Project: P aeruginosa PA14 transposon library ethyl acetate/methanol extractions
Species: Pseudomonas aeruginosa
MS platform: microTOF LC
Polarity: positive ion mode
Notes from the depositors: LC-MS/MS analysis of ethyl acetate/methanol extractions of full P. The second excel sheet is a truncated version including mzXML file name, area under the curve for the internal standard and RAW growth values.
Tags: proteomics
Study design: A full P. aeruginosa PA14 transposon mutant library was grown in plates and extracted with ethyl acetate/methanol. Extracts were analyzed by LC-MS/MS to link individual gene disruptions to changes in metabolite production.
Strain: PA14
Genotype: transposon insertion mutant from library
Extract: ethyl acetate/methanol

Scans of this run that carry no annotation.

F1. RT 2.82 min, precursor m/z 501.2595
very strong (> 50 %): 230.1154. strong (15–50 %): 70.0665 136.0762 155.0814 183.1499 213.0879 217.1328 233.1310 245.1289 252.1334 261.1267 337.2224. medium (4–15 %): 120.0832 133.0624 204.1397 231.1185 240.1729 269.1618 301.1916 302.1568 318.1494 329.1835 338.2270 365.2242 387.2063 390.1764 408.1923 476.2550.

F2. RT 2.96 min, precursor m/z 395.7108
very strong (> 50 %): 136.0759 155.0812 217.1327 229.1542 245.1299. strong (15–50 %): 70.0669 120.0815 147.0415 197.1272 218.1320 233.1293 261.1255 262.1235 286.1833 290.1534 302.1484. medium (4–15 %): 91.0513 93.0141 138.0775 194.1228 231.1069 238.1109 246.1291 253.1436 257.1301 284.1347 318.1343 374.2203.

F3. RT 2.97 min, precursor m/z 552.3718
very strong (> 50 %): 229.1552. strong (15–50 %): 183.1496 211.1464. medium (4–15 %): 70.0670 184.1535 212.1383 230.1559 244.1370 324.2249 326.2002 440.2344. weak (≤ 4 %): 148.0790 166.1273 170.0776 188.0666 203.0757 210.0956 227.1087 273.0913 306.2313 322.1858 343.2485 354.1631 362.1852 422.2686 425.1684 492.2357 494.2742.

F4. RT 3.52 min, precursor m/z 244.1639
very strong (> 50 %): 159.0680 172.0789. strong (15–50 %): 148.0712 160.0720 173.0772 175.0611 184.0803 185.0802 186.0942 198.0948 242.0871. medium (4–15 %): 143.0802 145.0540 146.0653 147.0646 158.0694 164.0144 174.0833 176.0730 183.0768 212.1144 214.1150.

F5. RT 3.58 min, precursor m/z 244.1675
very strong (> 50 %): 244.1707. strong (15–50 %): 159.0692 172.0761 184.0792. medium (4–15 %): 120.0439 131.0614 146.0541 147.0650 158.0618 160.0680 163.0774 174.0578 175.0618 185.0832 186.0879 188.0662 199.1014 242.1544. weak (≤ 4 %): 130.0708 154.0776 162.0534 176.0682 187.0922 197.0918.

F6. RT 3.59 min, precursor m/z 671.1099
very strong (> 50 %): 347.0475. strong (15–50 %): 246.0039 348.0532. medium (4–15 %): 94.0746 195.1459 211.0858 247.0921 247.9868 249.0900 269.0820 303.0636 310.0806 325.0737 349.0492 527.8605. weak (≤ 4 %): 190.0419 230.9815 257.0747 277.1200 286.1805 327.0765 361.1678 369.0479 409.1825 411.1705 454.1959 548.8013 610.3925.

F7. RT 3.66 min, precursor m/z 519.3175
very strong (> 50 %): 260.1647. medium (4–15 %): 146.0614 186.0903 230.1194 258.1430 259.1634 261.1629 290.1723 391.7072 493.5938. weak (≤ 4 %): 148.0711 162.0529 189.0847 198.0947 200.0553 211.0851 212.1050 236.1045 238.1067 248.1244 262.1635 264.0555 272.2070 275.2231 276.1544 306.0966 377.6681 509.7404.

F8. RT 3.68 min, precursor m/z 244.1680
very strong (> 50 %): 244.1697. strong (15–50 %): 159.0685 172.0742 184.0731. medium (4–15 %): 160.0700 173.0805 174.0597 175.0644 185.0879 242.1575. weak (≤ 4 %): 77.0398 116.0479 120.0436 125.0745 130.0661 133.0681 144.0425 146.0552 151.0490 158.0625 162.0565 167.0735 186.0818 187.0956 188.0695 189.0761 198.0913 200.0731.

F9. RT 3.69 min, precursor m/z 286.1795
very strong (> 50 %): 270.1860 286.1821. strong (15–50 %): 158.0603 159.0692 162.0531 172.0769 183.0671 184.0732 198.0925. medium (4–15 %): 110.0708 117.0663 120.0785 144.0475 160.0757 174.0571 175.0596 185.0794 186.0549 187.0569 188.0695 197.0914 199.0879 201.0755 210.0863 226.1243 240.1419 266.1626 268.1686.

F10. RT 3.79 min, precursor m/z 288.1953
very strong (> 50 %): 159.0692 270.1849 286.1807 288.1957. strong (15–50 %): 162.0532 184.0750 185.0802 198.0961 199.0929 271.1938. medium (4–15 %): 131.0754 133.0825 146.0622 157.0370 158.0664 160.0759 172.0752 175.0543 176.0727 186.0627 197.0820 200.1047 201.0831 216.1059 226.1197 254.1545 255.1615 268.1695.

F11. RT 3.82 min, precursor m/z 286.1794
very strong (> 50 %): 286.1794. strong (15–50 %): 146.0596 159.0698 160.0773 184.0759 186.0527 198.0904 199.0912 200.0688 226.1222 270.1830. medium (4–15 %): 130.0551 133.0529 153.0921 158.0619 161.0803 162.0691 168.0796 170.0604 171.0593 172.0742 173.0809 175.0609 183.0676 214.0771 225.1278 240.1366 284.1882.

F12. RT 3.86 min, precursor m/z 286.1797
very strong (> 50 %): 286.1788. strong (15–50 %): 159.0687 184.0764 198.0873. medium (4–15 %): 70.0667 81.0685 158.0621 171.0642 172.0752 173.0812 174.0821 175.0645 182.0858 183.0719 185.0870 186.0848 188.0676 196.0829 199.0896 200.0818 212.1013 225.1470 226.1236 240.1367 254.1503 268.1683 269.1652 270.1875.

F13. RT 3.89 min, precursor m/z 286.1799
very strong (> 50 %): 286.1806. strong (15–50 %): 146.0595 159.0706 160.0725 172.0787 184.0740 186.0846 198.0917 270.1863. medium (4–15 %): 93.0569 129.0691 132.0478 147.0721 158.0599 162.0571 170.0581 174.0933 175.0612 176.0620 183.0652 185.0828 197.0821 199.1006 212.1058 240.1325 257.0794 268.1669 284.1654.

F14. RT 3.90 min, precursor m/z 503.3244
very strong (> 50 %): 244.1685. strong (15–50 %): 260.1624. medium (4–15 %): 198.0945 244.0645 245.1760 246.1854 259.0967 261.1677 354.2345. weak (≤ 4 %): 167.0814 172.0781 181.1926 197.1268 211.0849 213.0993 240.1271 241.0763 242.1557 258.1524 262.1632 285.1773 409.1510 501.2131.

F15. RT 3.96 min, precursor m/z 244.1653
very strong (> 50 %): 159.0674. strong (15–50 %): 172.0751 186.0590. medium (4–15 %): 121.0863 130.0632 146.0638 147.0723 151.0880 154.0641 156.0802 158.0613 160.0630 170.0691 171.0764 173.0884 174.0489 184.0797 187.0604 200.0643 242.1613. weak (≤ 4 %): 185.0831.

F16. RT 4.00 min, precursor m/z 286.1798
very strong (> 50 %): 286.1818. strong (15–50 %): 159.0660 162.0565 184.0755 185.0822 198.0905. medium (4–15 %): 145.0532 146.0621 147.0666 158.0581 172.0776 173.0829 174.0544 175.0634 176.0686 183.0702 186.0822 188.0717 196.0758 199.0910 200.0764 201.0806 202.0814 212.1079 226.1207 240.1391 268.1667 270.1875.

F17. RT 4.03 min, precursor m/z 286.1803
very strong (> 50 %): 286.1809. strong (15–50 %): 159.0680 172.0761 183.0692 184.0747 185.0843 198.0925. medium (4–15 %): 128.0502 146.0668 156.0749 158.0620 162.0571 174.0597 175.0652 176.0736 186.0612 188.0741 196.0760 199.0973 212.1079 226.1226 240.1417. weak (≤ 4 %): 105.0739 160.0685 173.0832 197.0775 200.0948 268.1659.

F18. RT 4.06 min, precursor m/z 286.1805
very strong (> 50 %): 198.0923 286.1808. strong (15–50 %): 159.0692 184.0755. medium (4–15 %): 156.0818 158.0618 160.0744 162.0553 172.0748 174.0546 175.0654 176.0712 183.0670 185.0825 186.0882 199.0948 200.0733 212.1066 226.1248 240.1351. weak (≤ 4 %): 130.0634 132.0438 146.0562 171.0688 173.0827 188.0687 227.1203 270.1858.

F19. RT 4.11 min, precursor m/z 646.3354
very strong (> 50 %): 260.1653. medium (4–15 %): 81.0344 118.0894 121.0655 183.1029 213.1185 258.1456 259.8527 261.1672 286.1693 333.1330 353.2285 368.3131 384.2253 432.7333 455.3236.

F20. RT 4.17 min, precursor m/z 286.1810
very strong (> 50 %): 286.1795. strong (15–50 %): 158.0596 159.0679 162.0558 172.0749 183.0674 184.0752 198.0924. medium (4–15 %): 146.0592 156.0807 160.0754 175.0659 176.0699 185.0820 186.0852 188.0722 199.0958 212.1079 240.1393 254.1550. weak (≤ 4 %): 130.0633 173.0804 174.0579 196.0762 197.0796 210.0931 226.1246 284.1982.

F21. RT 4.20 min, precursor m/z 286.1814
very strong (> 50 %): 286.1820. strong (15–50 %): 158.0604 159.0687 172.0750 184.0756 198.0918. medium (4–15 %): 146.0592 160.0729 162.0561 174.0567 175.0641 176.0685 183.0669 185.0816 186.0848 188.0732 199.0961 200.0805 212.1086 226.1240 240.1399. weak (≤ 4 %): 156.0790 173.0808 202.0852 210.0945 213.1181 268.1682 284.2012.

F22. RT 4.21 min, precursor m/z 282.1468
very strong (> 50 %): 159.0671 175.0646 183.0680 184.0698 198.0931. strong (15–50 %): 84.0511 107.0886 128.0574 156.0835 160.0710 161.1292 167.0733 172.0950 173.0915 174.0656 185.0830 186.0950 196.0724 197.0822 199.0932 200.1006 210.0861 212.1050 238.1559 240.1372 243.1096.

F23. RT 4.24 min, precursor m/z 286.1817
very strong (> 50 %): 159.0689 286.1807. strong (15–50 %): 158.0598 162.0556 172.0761 184.0755 186.0878 198.0916. medium (4–15 %): 146.0607 156.0800 160.0744 173.0813 174.0559 175.0648 183.0682 185.0819 188.0718 199.0960 212.1058 226.1211 240.1397. weak (≤ 4 %): 144.0446 167.0711 176.0690 196.0748 200.1046 270.1884 284.1954.

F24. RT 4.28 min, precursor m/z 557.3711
very strong (> 50 %): 270.1827 272.2022 286.1810. strong (15–50 %): 271.1914 273.2021 287.1843 288.2001. medium (4–15 %): 162.0649 184.0763 186.0472 186.9699 198.0951 216.1347 245.1019 268.1632 284.2424 298.1093 374.1343 388.2087 447.2126. weak (≤ 4 %): 123.1149 159.0648 211.1503 269.0897 289.2077 299.2661 310.2710 423.1733.

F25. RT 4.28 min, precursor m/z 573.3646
very strong (> 50 %): 286.1824 288.1971. medium (4–15 %): 172.0835 287.1945 289.2018 300.2041 313.1563. weak (≤ 4 %): 159.0729 174.0576 202.0893 212.1062 214.1433 240.1329 243.1498 254.1553 256.1407 258.1441 260.1395 271.2085 272.2075 280.1307 285.1916 310.1475 318.0893 330.2539 331.1651 428.2234 459.2144.

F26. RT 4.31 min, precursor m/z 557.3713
very strong (> 50 %): 270.1850 272.1998 286.1812. strong (15–50 %): 271.1885 287.1812 288.1944. medium (4–15 %): 235.7621 263.1452 269.2917 273.1992 289.1988 300.2150. weak (≤ 4 %): 81.0627 140.1072 172.0786 186.0832 254.1552 258.1337 265.9236 269.1661 274.1877 284.2853 290.2053 291.1073 295.1999 296.1754 298.2083 384.7500.

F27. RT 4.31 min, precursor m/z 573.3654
very strong (> 50 %): 286.1817. strong (15–50 %): 287.1852 288.1961. medium (4–15 %): 198.0891 289.2007. weak (≤ 4 %): 83.0840 144.0541 159.0568 270.1895 272.2014 284.1993 364.1411 480.8615.

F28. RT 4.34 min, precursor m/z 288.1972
very strong (> 50 %): 288.1978. strong (15–50 %): 159.0688 184.0754 198.0918 286.1812. medium (4–15 %): 158.0610 160.0732 162.0557 172.0753 175.0625 183.0678 185.0814 186.0892. weak (≤ 4 %): 130.0652 146.0583 156.0781 163.0598 173.0797 174.0569 176.0696 187.0890 188.0698 199.0955 200.1012 212.1082 226.1244 240.1409 270.1857.

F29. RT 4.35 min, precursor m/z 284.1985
very strong (> 50 %): 184.0756 198.0916. strong (15–50 %): 146.0583 156.0779 158.0605 159.0685 162.0553 172.0760 175.0644 183.0700 185.0813 186.0615 199.0952 212.1051 226.1249 240.1391. medium (4–15 %): 130.0649 160.0746 170.0658 173.0818 174.0548 176.0716 196.0746 197.0840 202.0856 213.1150 268.1719 284.2000.

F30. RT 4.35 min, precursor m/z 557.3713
very strong (> 50 %): 270.1842 272.2017 286.1778 288.1973. strong (15–50 %): 271.1887. medium (4–15 %): 159.0736 162.0558 250.0681 273.2041 275.2248 284.1986 287.1783 289.1955. weak (≤ 4 %): 85.0297 140.0767 177.9639 180.0704 184.0783 185.0845 198.0945 211.1312 212.1094 260.1648 274.1768 280.3037 285.2311 298.2226 299.3203.

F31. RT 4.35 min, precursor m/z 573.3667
very strong (> 50 %): 286.1781 288.1954. strong (15–50 %): 287.1836. medium (4–15 %): 159.0683 160.0733 284.1986 289.1939. weak (≤ 4 %): 162.0608 185.0828 217.1240 227.1218 265.1024 270.1808 290.2046.

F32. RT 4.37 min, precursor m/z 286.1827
very strong (> 50 %): 198.0923 286.1821. strong (15–50 %): 158.0610 159.0691 172.0761 183.0686 184.0764 185.0826. medium (4–15 %): 146.0592 156.0802 160.0747 162.0561 174.0566 175.0637 176.0710 186.0816 188.0711 199.0952 212.1075 226.1244 240.1388. weak (≤ 4 %): 130.0669 144.0458 171.0697 173.0808 202.0862 254.1519 268.1722.

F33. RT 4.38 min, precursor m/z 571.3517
very strong (> 50 %): 286.1812. medium (4–15 %): 287.1841 288.1945.

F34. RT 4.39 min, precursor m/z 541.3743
very strong (> 50 %): 270.1848 272.2003. strong (15–50 %): 271.1861. medium (4–15 %): 273.2048 286.1797. weak (≤ 4 %): 159.0725 172.0781 184.0870 186.0939 200.1002 254.0326 269.2590 274.2047 288.1884 320.1722 401.2071 427.7608.

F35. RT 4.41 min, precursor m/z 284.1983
very strong (> 50 %): 159.0692 184.0766 198.0919 284.2001. strong (15–50 %): 158.0588 162.0539 172.0763 175.0635 183.0683 185.0842 186.0593 240.1407. medium (4–15 %): 130.0678 146.0626 156.0797 160.0730 173.0845 174.0547 182.0948 188.0721 196.0742 197.0828 199.1039 200.0766 210.0888 212.1082 226.1244 268.1679.

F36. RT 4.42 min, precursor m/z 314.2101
very strong (> 50 %): 159.0688 172.0765 314.2099. strong (15–50 %): 160.0812 162.0537 184.0738 185.0821 197.0828 198.0936 199.1014 216.0975 312.1943. medium (4–15 %): 107.0890 132.0556 144.0811 146.0639 173.0808 175.0586 176.0702 186.0921 203.1057 211.1135 214.1208 215.1334 258.1034 266.2464 296.1986 312.2803.

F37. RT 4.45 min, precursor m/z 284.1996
very strong (> 50 %): 159.0690 198.0924 284.2016. strong (15–50 %): 146.0615 160.0759 172.0755 175.0639 184.0758 185.0818 186.0632. medium (4–15 %): 130.0674 147.0692 158.0601 162.0581 173.0818 174.0528 176.0703 183.0734 188.0735 196.0755 197.0737 199.0987 200.1053 202.0855 212.1073 226.1174 240.1375. weak (≤ 4 %): 170.0661.

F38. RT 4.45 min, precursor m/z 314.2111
very strong (> 50 %): 159.0706 314.2114. strong (15–50 %): 158.0595 162.0533 172.0779 173.0860 175.0628 184.0759 185.0825 188.0670 224.1067 296.2126 312.1926. medium (4–15 %): 94.0683 142.0682 155.0708 156.0552 161.0810 174.0542 186.0871 196.0779 198.0915 199.0994 210.1011 214.1190 216.1139 227.1033 297.2129.

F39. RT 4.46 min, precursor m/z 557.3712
very strong (> 50 %): 270.1864 272.2008 288.1966. strong (15–50 %): 271.1904. medium (4–15 %): 159.0679 273.2085 284.2023 286.1817 287.1902 289.1971. weak (≤ 4 %): 298.2415.

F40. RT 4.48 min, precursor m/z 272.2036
very strong (> 50 %): 272.2033. strong (15–50 %): 159.0693 172.0768 184.0767 270.1865. medium (4–15 %): 160.0730 173.0817 185.0821 186.0894. weak (≤ 4 %): 130.0652 158.0585 168.0814 175.0632 187.0934 198.0911.

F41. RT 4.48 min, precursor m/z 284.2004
very strong (> 50 %): 159.0681 175.0632 184.0764 186.0614 198.0907 284.1986. strong (15–50 %): 146.0631 147.0658 158.0642 160.0703 162.0527 172.0770 174.0546 183.0671 185.0861 188.0715 212.1075. medium (4–15 %): 130.0630 171.0678 173.0780 176.0760 199.1051 200.1065 210.0929 211.0941 226.1170 227.1247 240.1395.

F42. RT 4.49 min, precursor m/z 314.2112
very strong (> 50 %): 159.0674 172.0778 314.2090. strong (15–50 %): 158.0611 160.0743 173.0812 184.0754 198.0907. medium (4–15 %): 117.0523 148.0399 162.0585 174.0580 175.0643 176.0687 183.0638 185.0855 186.0928 188.0744 196.0803 197.0809 212.0983 216.0936 222.0875 224.1075 227.0975 244.1341 296.2058 312.2022.

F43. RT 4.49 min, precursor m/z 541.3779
very strong (> 50 %): 272.2005. strong (15–50 %): 270.1853. medium (4–15 %): 271.1830 273.2045. weak (≤ 4 %): 185.0878.

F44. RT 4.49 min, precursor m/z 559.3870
very strong (> 50 %): 272.2015 288.1968. strong (15–50 %): 270.1859 273.2063 289.1978. medium (4–15 %): 271.1920 286.1780.

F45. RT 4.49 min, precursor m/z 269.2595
very strong (> 50 %): 159.0684 172.0759 184.0761 185.0824. strong (15–50 %): 186.0899. medium (4–15 %): 160.0735 168.0824 173.0817 198.0922. weak (≤ 4 %): 130.0648 145.0525 158.0622 170.0623 183.0701.

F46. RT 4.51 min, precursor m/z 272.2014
very strong (> 50 %): 272.2008. strong (15–50 %): 159.0689 172.0759 184.0759 270.1853. medium (4–15 %): 160.0737 173.0817 175.0646 185.0807 186.0896. weak (≤ 4 %): 130.0632 146.0618 147.0670 168.0798 188.0702 198.0885 199.0951 200.1036 202.0893.

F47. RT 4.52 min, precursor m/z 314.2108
very strong (> 50 %): 159.0680 314.2094. strong (15–50 %): 160.0738 172.0778 175.0613 184.0759 296.2058. medium (4–15 %): 158.0618 162.0578 173.0793 176.0683 183.0686 185.0784 186.0895 188.0685 196.0734 198.0908 202.0871 212.1049 216.1057 226.1207 230.1245 263.1240 297.1959 312.1914. weak (≤ 4 %): 203.0868 210.0916 254.1506.

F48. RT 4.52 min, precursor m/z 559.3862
very strong (> 50 %): 270.1859 272.2017 288.1943. medium (4–15 %): 172.0782 269.1656 271.1825 273.2043 274.2038 289.1942 359.2429. weak (≤ 4 %): 71.9465 162.0528 185.0829 196.2151 230.9032 246.1202 258.1537 269.2642 271.7128 285.1882 286.1951 290.0202 292.1735 297.2289 339.2093 404.1422 428.3412 462.1348.

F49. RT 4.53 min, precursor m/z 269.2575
very strong (> 50 %): 159.0687 184.0751 185.0818. strong (15–50 %): 172.0752 186.0861. medium (4–15 %): 158.0588 160.0728 168.0847 170.0574 173.0829 198.0928 199.0984. weak (≤ 4 %): 120.0434 130.0638 145.0539 147.0722 177.0430 200.1003 212.1049 267.2657.

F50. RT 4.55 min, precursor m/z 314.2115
very strong (> 50 %): 159.0683 314.2108. strong (15–50 %): 158.0598 160.0752 162.0545 172.0748 175.0627 184.0759 296.1995. medium (4–15 %): 173.0808 174.0544 176.0692 183.0695 185.0804 186.0920 188.0716 196.0775 197.0811 198.0923 199.0891 202.0861 210.0947 212.1052 216.1017 230.1131. weak (≤ 4 %): 130.0645 170.0907 200.1076.

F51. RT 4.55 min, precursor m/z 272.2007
very strong (> 50 %): 272.2016. strong (15–50 %): 159.0678 172.0758 184.0759 185.0822 270.1858. medium (4–15 %): 160.0735 173.0818 175.0643. weak (≤ 4 %): 146.0590 147.0645 158.0597 161.0750 168.0797 169.0847 174.0779 176.0630 186.0763 188.0742 198.0934 199.0981 202.0891 212.1052.
